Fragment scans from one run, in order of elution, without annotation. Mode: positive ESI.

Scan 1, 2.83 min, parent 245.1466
strong (>30%): 125.0941 171.0995 172.1037 189.1127 227.1278
medium (5-30%): 97.1029 98.0433 98.1063 99.0410 108.0912 122.0668 123.0794 147.0830 149.1350 153.0878 158.9960 185.0459 191.1268 208.1453 209.0385 211.1241 231.0892

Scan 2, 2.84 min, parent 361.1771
strong (>30%): 105.0335 163.0751 189.0902
medium (5-30%): 161.0609 164.0788 165.0722 167.0692 169.0564 180.0971 181.0644 181.0876 181.1233 182.0773 195.0863 211.0759 264.1108 285.1174 286.1189 309.2030 316.1240 317.1337 341.1896

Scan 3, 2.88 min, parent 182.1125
strong (>30%): 163.1333
medium (5-30%): 107.0705 154.0744 164.1364

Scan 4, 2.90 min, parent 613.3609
strong (>30%): 123.0892 135.0901 173.1319 175.0644 181.0502 219.0979 267.1536 309.1423 315.2296 329.1049 337.0968 415.0677 435.1612 459.0889 531.6360 533.6919 569.0550
medium (5-30%): 103.0535 199.0696 213.1175 239.1134 275.1094

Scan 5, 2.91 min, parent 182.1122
strong (>30%): 163.1328
medium (5-30%): 107.0708 164.1366
weak (<5%): 157.0577

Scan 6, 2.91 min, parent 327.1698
strong (>30%): 163.1321
medium (5-30%): 97.0301 107.0686 128.0636 133.0628 137.0600 147.0492 147.0878 151.0762 156.0811 157.0863 163.0775 164.1350 165.1316 199.1060 241.0954 265.1057 267.2676 285.2790 295.1314 301.1359 325.1941

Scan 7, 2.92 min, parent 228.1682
strong (>30%): 109.1006 127.1120 191.1417 209.1531
medium (5-30%): 97.0659 121.0996 123.0798 125.0968 127.0769 133.1020 135.0797 137.0983 139.1126 149.0602 149.1310 151.1126 153.0910 167.1018 167.1395 169.1230 173.1310 209.1247

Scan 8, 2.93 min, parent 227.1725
strong (>30%): 109.1011 123.0800 125.0966 127.1106 151.1127 191.1422 209.1536
medium (5-30%): 99.0451 105.0692 107.0842 110.1051 127.0751 133.0992 149.1316 153.0898 163.1481 167.1426 169.1234 171.0998 173.1327 189.1110 210.1581

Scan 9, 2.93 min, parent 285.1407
strong (>30%): 283.1156
medium (5-30%): 107.0826 109.0255 119.0865 127.1023 131.0009 133.0571 163.0792 163.1548 169.0848 177.1129 179.0685 181.0804 183.1001 184.1462 187.1290 189.1308 228.1064 236.0821 243.2424 268.1491 283.1558

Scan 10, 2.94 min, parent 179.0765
strong (>30%): 147.0437 161.0580 163.1315
medium (5-30%): 90.0467 91.0684 105.0713 107.0479 107.0696 118.0429 119.0484 122.9867 131.0000 131.0491 133.0648 135.0458 137.0686 146.0345 148.0462 151.0765 162.0619 164.0500 164.1345

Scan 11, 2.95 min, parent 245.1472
strong (>30%): 125.0964 171.1020 189.1127 227.1278
medium (5-30%): 97.1003 107.0846 111.0790 119.0844 126.0991 129.0533 135.0804 141.0916 143.1027 153.0896 172.1031 179.0673 183.1020 190.1158 201.0759 214.0885 219.0908 228.1346

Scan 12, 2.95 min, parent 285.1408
strong (>30%): 103.0716 109.0629 109.1003 114.0908 121.0387 127.1135 131.0874 173.1371 184.1112 196.1710 205.1142 210.1208 213.1117 214.0823 219.0844 224.0822 233.1735 247.0869 261.1001 279.1147 283.1114
medium (5-30%): 135.0796

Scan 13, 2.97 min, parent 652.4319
strong (>30%): 337.1038 635.3895 636.3857
medium (5-30%): 121.0562 177.1104 188.0387 239.1411 243.1397 295.1581 307.1474 309.1566 338.1089 341.1934 356.1104 366.1385 393.1832 398.9862 490.1880 533.2006 599.2716 624.7161 638.3875

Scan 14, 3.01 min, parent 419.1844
strong (>30%): 167.0695 205.0860 217.0865 235.0956 265.1066
medium (5-30%): 115.0542 117.0690 145.0643 156.0556 173.0603 190.0615 203.0693 206.0899 247.0967 248.0964 330.1095 331.1171 351.1207 371.1487 383.1490 384.1517 401.1596

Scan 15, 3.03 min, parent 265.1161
strong (>30%): 86.8973 102.0507 115.0528 129.0488 135.0777 173.0603 179.0792 184.0626 187.1481 201.0523 201.1256 203.0647 205.0864 214.1200 217.0903 223.1040 225.8597 227.0532 227.1645 245.0692 247.1400 263.1187

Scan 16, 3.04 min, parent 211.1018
strong (>30%): 149.0596
medium (5-30%): 103.0549 105.0349 105.0704 106.0380 108.0851 109.0626 109.1025 110.0599 110.1037 117.0686 119.0866 123.1170 125.0618 127.1001 134.1029 135.0817 137.0971 137.1363 149.0951 153.0308 167.0678

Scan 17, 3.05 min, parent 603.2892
strong (>30%): 245.0707 415.1649
medium (5-30%): 209.0479 227.0596 246.0753 263.0800 365.1357 416.1697 417.1744
weak (<5%): 228.0630 249.1071 264.0786 335.1810 395.2012 411.1638 416.1155 433.1721 539.3340 553.7833 600.2661

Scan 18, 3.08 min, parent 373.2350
strong (>30%): 211.1687
medium (5-30%): 109.1013 119.0874 127.0738 133.0860 135.1173 144.0751 151.1131 151.1465 162.0669 166.0900 175.1483 177.1109 193.1591 205.0491 209.1549 212.1721 213.1712 219.0624 301.1006 345.0973 370.1937

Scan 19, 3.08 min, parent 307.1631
strong (>30%): 115.0804 117.0878 133.0089 137.0952 145.1025 153.0503 177.0864 177.1208 181.0939 191.1212 209.1160 209.1591 215.0928 218.0629 219.0359 234.9804 235.1328 236.0973 268.1002 289.1506 290.1439 305.1363

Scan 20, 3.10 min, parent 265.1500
strong (>30%): 103.0765 121.1042 127.0765 153.0921 153.1438 155.1064 173.0630 181.1205 185.1134 189.1289 190.0643 205.0914 209.1192 225.0356 227.1703 231.1378 249.1116 249.1535 249.1837 256.1288 259.1193 263.1237

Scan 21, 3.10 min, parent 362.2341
strong (>30%): 105.0326 163.0741 326.2302
medium (5-30%): 106.0378 133.0860 134.1004 149.1311 164.0775 199.1305 230.1560 251.1996 273.0882 309.2186 324.2192 327.2400 332.2358 343.1537 344.1532 344.2442 345.1454 360.1611 360.2377

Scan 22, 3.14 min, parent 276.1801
strong (>30%): 232.1803
medium (5-30%): 150.1264 188.1422 233.1831 267.0838
weak (<5%): 95.0582 107.0497 108.0498 138.1279 230.1664 243.1612 259.1769

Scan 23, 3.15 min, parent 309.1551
strong (>30%): 291.1341
medium (5-30%): 292.1375

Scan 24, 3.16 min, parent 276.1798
strong (>30%): 232.1796
medium (5-30%): 93.0634 107.0503 138.1250 159.0687 188.1449 233.1850 257.2408 267.0838
weak (<5%): 103.0574 113.0968 119.0887 124.0807 135.0907 158.0772 178.9701 217.0658 219.1184 230.1531 234.9835 258.0903 274.1935

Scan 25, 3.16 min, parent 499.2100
strong (>30%): 185.1145 298.1545 337.1044 496.1863 496.6882 497.1935
medium (5-30%): 107.0515 108.0553 160.0382 193.0780 204.0434 247.0604 258.0873 279.0615 279.1634 284.0930 305.0851 341.1258 395.1427 409.0736 415.1647 497.6870

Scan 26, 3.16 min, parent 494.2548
strong (>30%): 107.0490 297.1470 315.1584
medium (5-30%): 93.0698 103.0529 105.0696 108.0518 121.0627 133.0644 149.0633 150.0616 165.0912 171.0477 191.1074 213.1290 249.0378 253.1380 279.1354 298.1469 313.1289 316.1654 407.6512

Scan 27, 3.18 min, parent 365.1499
strong (>30%): 103.0574 105.0698 122.0369 131.0509 133.0643 137.0575 155.0691 156.0810 156.1382 163.0766 239.0825 243.1024 250.1498 252.2055 266.0660 279.1577 283.0984 288.1558 301.1661 327.1668 342.0935 356.6956

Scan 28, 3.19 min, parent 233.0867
strong (>30%): 155.0717 173.0806 217.1053 218.1086
medium (5-30%): 113.1010 129.0509 143.0786 160.1136 160.9854 161.1208 175.0733 180.1104 185.1324 192.1231 197.0120 199.1007 206.0392 209.0844 211.0711 215.1833 217.2123 225.0863

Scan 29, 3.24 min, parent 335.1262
strong (>30%): 230.0692
medium (5-30%): 105.0338 110.1057 120.0801 133.0663 137.0593 139.0802 146.0959 149.0584 150.0664 151.0912 160.9921 201.1171 202.1024 231.0679 243.1208 246.1531 258.0705 265.8812 267.0519 320.1841 333.1666

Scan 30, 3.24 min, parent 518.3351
strong (>30%): 147.0998 151.0399 191.1287 205.1071 209.1160 233.0783 473.2924 501.2921
medium (5-30%): 127.0888 137.0594 139.1084 182.0985 247.0242 249.1288 266.0920 313.0866 363.1083 411.1370 415.1320 474.3088 498.4883 507.4846

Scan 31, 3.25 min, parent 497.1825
strong (>30%): 151.0389
medium (5-30%): 125.0591 152.0421 153.0539 154.0628 169.0484 170.0506 185.0813 275.0883 295.0818 313.0912
weak (<5%): 141.0529 186.0870 253.0673 293.1050 296.0831 314.0934 337.1050

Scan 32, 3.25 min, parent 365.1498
strong (>30%): 94.9592 121.1042 123.0387 136.0161 169.0900 173.0797 179.0047 195.0963 205.1184 207.0623 209.1189 217.1065 249.1178 253.1242 277.0886 294.1816 309.1619 315.2082 324.1349 331.1803 349.1849 363.3699

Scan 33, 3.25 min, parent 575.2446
strong (>30%): 365.1350 366.1377
medium (5-30%): 109.0982 137.0570 147.0805 152.0361 162.0417 166.1065 205.1184 233.0840 243.0558 261.1156 264.1786 267.0595 287.1375 325.1057 371.1892 400.2102 423.1230 533.3517 557.2424 569.6620

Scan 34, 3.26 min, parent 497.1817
strong (>30%): 151.0387 169.0492 295.0800 313.0921
medium (5-30%): 108.0808 109.1065 110.0327 125.0584 137.0570 145.0595 152.0426 153.0540 154.0640 178.9781 185.0804 267.1245 289.1401 303.0326 314.0956 337.1080 460.4488 495.2552

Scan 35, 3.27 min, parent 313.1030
strong (>30%): 149.0596
medium (5-30%): 105.0326 111.0781 125.0567 125.0950 147.1084 148.9869 179.1032 181.1099 195.1002 197.0631 201.1031 202.1194 209.1247 221.1570 231.1013 232.1362 247.0493 259.1834 275.1756 311.1042 311.1386

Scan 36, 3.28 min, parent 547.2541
strong (>30%): 337.1050 338.1086
medium (5-30%): 105.0696 141.0098 193.0448 218.1364 233.0781 247.0880 249.1477 249.1791 272.1165 276.3444 279.1657 287.1274 287.1577 313.1500 341.2042 356.1815 365.1364 518.9939 527.4872 545.2372

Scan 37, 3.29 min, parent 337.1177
strong (>30%): 121.0627 130.0661 222.0737 335.1852
medium (5-30%): 103.0559 123.0441 125.0972 132.9723 135.0808 155.0741 167.0732 170.0583 176.0657 180.0784 184.0194 204.0576 210.0804 217.0805 240.1013 252.0561 303.1986 318.1451

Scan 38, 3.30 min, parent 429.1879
strong (>30%): 105.0471 122.0338 124.9905 125.0616 134.0590 135.0092 141.0617 147.0733 167.0818 203.0675 214.0298 257.1546 281.7318 282.0789 294.1577 295.2090 302.1505 343.1130 387.1362 411.1360 427.1120 427.2374

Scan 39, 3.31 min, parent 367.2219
strong (>30%): 365.1343
medium (5-30%): 185.1189 251.1247 291.1612 309.1697
weak (<5%): 123.0419 125.0950 160.0306 167.0681 182.0556 195.0973 202.0939 207.1052 209.1131 242.0926 243.0985 247.1274 267.1223 303.0705 307.1201 310.1677 365.1886

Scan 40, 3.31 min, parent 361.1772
strong (>30%): 163.0742
medium (5-30%): 105.0346 118.0673 143.0738 164.0775 189.0903 233.1874 251.2005 285.1151 289.1807 308.2232 309.2176 326.2317 359.1641
weak (<5%): 106.0425 152.0763 163.1065 197.0938 206.0450 279.1113 283.0988 327.2236

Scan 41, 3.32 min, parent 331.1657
strong (>30%): 149.0601 151.0752 189.0911 255.1009 281.1147 287.1287
medium (5-30%): 95.0483 107.0857 111.0445 137.0610 144.1389 162.1277 227.0805 227.1067 253.1218 254.1214 277.0820 277.1881 285.1097 295.1840 311.0739 313.1459

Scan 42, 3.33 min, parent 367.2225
strong (>30%): 365.1366
medium (5-30%): 251.1233 252.1275 309.1671 310.1754 365.1944
weak (<5%): 109.0691 125.0616 137.0616 150.1078 181.1339 208.1080 222.1279 225.1102 234.1347 253.1337 280.1387 284.8509 293.1360 294.1407 323.1476 331.1531

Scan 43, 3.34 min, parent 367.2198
strong (>30%): 365.1350
medium (5-30%): 251.1264 309.1672 310.1682 349.1972 365.1903
weak (<5%): 104.0643 114.0610 145.0499 152.1072 165.0907 183.0998 206.1049 246.0813 263.0841 273.0580 285.1765 291.9860 301.1662 308.1315 311.1159 327.1165

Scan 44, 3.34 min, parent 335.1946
strong (>30%): 110.1036 120.9751 130.0694 132.1069 149.0603 149.0985 150.0617 167.0869 174.0907 191.0992 201.0156 203.0278 221.0800 222.0754 223.0772 227.0984 235.0962 262.2011 308.0303 317.1669 333.1320 333.1646

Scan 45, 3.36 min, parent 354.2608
strong (>30%): 103.0754 129.0908 147.1012 173.1187 337.2231 352.2153
medium (5-30%): 74.9635 119.0821 133.0844 134.0902 177.1106 191.1277 209.1347 235.0948 251.1792 285.1327 293.1942 321.1703 338.2248 339.2308 351.2136 352.1825

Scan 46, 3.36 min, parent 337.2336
strong (>30%): 103.0775 335.1820
medium (5-30%): 104.0752 105.0369 108.0498 109.1023 113.0587 129.0916 130.0643 133.0846 147.1007 154.9948 165.0957 177.0794 178.0800 181.0486 182.0529 183.0980 229.0954 252.1602 264.1106 307.0886

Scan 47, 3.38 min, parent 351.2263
strong (>30%): 103.0776 147.1007 235.0968 293.1348 337.2150 349.1621 349.1968
medium (5-30%): 120.0474 128.0612 143.1071 147.0467 152.0949 176.1140 185.0701 207.0578 248.7648 276.1360 294.2190 305.1891 327.1595 333.2029 335.1633

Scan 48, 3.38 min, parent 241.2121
strong (>30%): 239.0875
medium (5-30%): 93.0697 105.0327 109.1004 113.0541 123.1222 135.1177 137.0639 139.1107 163.0782 164.0796 179.0684 183.0998 185.1215 197.0518 203.0362 209.1554 223.1321 230.1137 234.1246 239.1423 239.1716

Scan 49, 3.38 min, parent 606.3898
strong (>30%): 103.0750 133.1057 147.1003 149.0572 167.0406 171.1334 210.0947 219.1330 223.1305 265.1423 277.1069 280.1805 316.1902 337.1074 351.1704 361.1859 365.1343 366.1437 393.4723 437.2473 443.2425 589.3563

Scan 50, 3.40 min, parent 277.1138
strong (>30%): 93.0697 105.0736 124.0407 131.0827 133.1029 135.0807 149.0205 149.1057 179.1110 184.0409 185.1160 190.1685 193.0806 202.0995 208.0964 212.0706 230.1288 241.0726 249.0910 259.9873 267.1698 273.0618

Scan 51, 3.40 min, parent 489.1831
strong (>30%): 100.9906 145.0180 151.0074 163.0269 251.0815 255.0532 273.0615 361.1180
medium (5-30%): 167.0046 181.0366 208.0505 227.0804 247.1366 257.0493 279.1443 312.1443 327.0732 334.1049 381.1811 469.2296 480.4106 487.3783

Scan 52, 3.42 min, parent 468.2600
strong (>30%): 173.0814 217.1078 323.1713 345.1606 433.2073 451.2139
medium (5-30%): 111.0442 137.0577 151.0740 155.0683 156.0675 177.0070 218.1102 235.1164 261.1335 262.1129 299.1714 309.1566 324.1723 395.2096 434.2101 452.2177

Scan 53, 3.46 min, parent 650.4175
strong (>30%): 337.1048 338.1056
medium (5-30%): 103.0776 115.0762 131.0865 133.0640 175.1101 221.1510 228.1304 237.0699 249.1414 289.1525 303.1848 335.1756 365.1311 426.2578 427.2518 431.1693 512.7930 539.3334 561.1987 647.3898

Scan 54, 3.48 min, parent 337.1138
strong (>30%): 91.0532 105.0675 123.0793 222.0791 246.0750 249.1225 255.1052 292.2000 335.1803
medium (5-30%): 130.0649 131.0683 151.0349 155.0468 155.0716 161.0282 191.1459 195.1001 247.1336 250.0869 253.1653 267.1536 325.0698

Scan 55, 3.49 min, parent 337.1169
strong (>30%): 335.1811
medium (5-30%): 109.0670 149.0597 153.0700 167.0740 171.0789 176.0723 178.0482 187.0854 193.0503 216.1030 228.0823 238.1088 239.1163 241.1252 257.1896 259.0777 265.1554 290.1782 293.0490 303.1660 329.6965

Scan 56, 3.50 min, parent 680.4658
strong (>30%): 337.1046 365.1367
medium (5-30%): 103.0749 105.0695 133.0823 181.0482 207.1481 211.1625 213.0128 219.1413 220.1329 240.0624 301.1247 335.1837 338.1085 366.1392 367.1296 380.2579 390.7399 460.7771 491.3108 618.5186

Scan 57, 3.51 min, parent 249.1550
strong (>30%): 119.0908 133.0979 148.0515 149.0621 159.0862 161.0636 163.0557 173.1318 175.0470 189.1225 197.0128 201.1058 203.1015 207.0823 207.1167 215.1453 228.2896 229.0765 229.1225 229.1556 236.1156 247.0858

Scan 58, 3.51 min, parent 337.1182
strong (>30%): 110.0765 130.0616 151.0643 167.0612 171.0945 188.0658 195.0945 205.0643 229.0838 234.1186 237.1219 263.0808 321.2096 335.1808
medium (5-30%): 122.0667 127.1090 149.0645 193.0511 221.1007 223.0237 303.1673 304.1168

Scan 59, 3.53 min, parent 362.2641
strong (>30%): 163.0750 251.1996
medium (5-30%): 105.0325 107.0496 131.0835 153.0888 164.0780 201.1451 215.1775 240.1598 242.1364 243.1023 252.1989 269.2146 289.1793 308.2216 315.1183 326.2316 327.2398 344.2425 347.1836 360.1927

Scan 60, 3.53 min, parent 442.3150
strong (>30%): 103.0761 129.0913 133.0855 147.1019 173.1175 233.0774 425.2723
medium (5-30%): 131.0713 131.1055 148.1078 157.0897 177.1138 191.1283 205.1467 217.1433 234.0829 235.1561 237.1524 239.0824 323.2068 391.3571 426.2721

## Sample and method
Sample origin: Homo sapiens
Acquired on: maXis
Study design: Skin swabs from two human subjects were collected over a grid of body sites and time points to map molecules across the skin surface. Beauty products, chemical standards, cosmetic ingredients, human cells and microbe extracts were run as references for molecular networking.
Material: skin swab
Project: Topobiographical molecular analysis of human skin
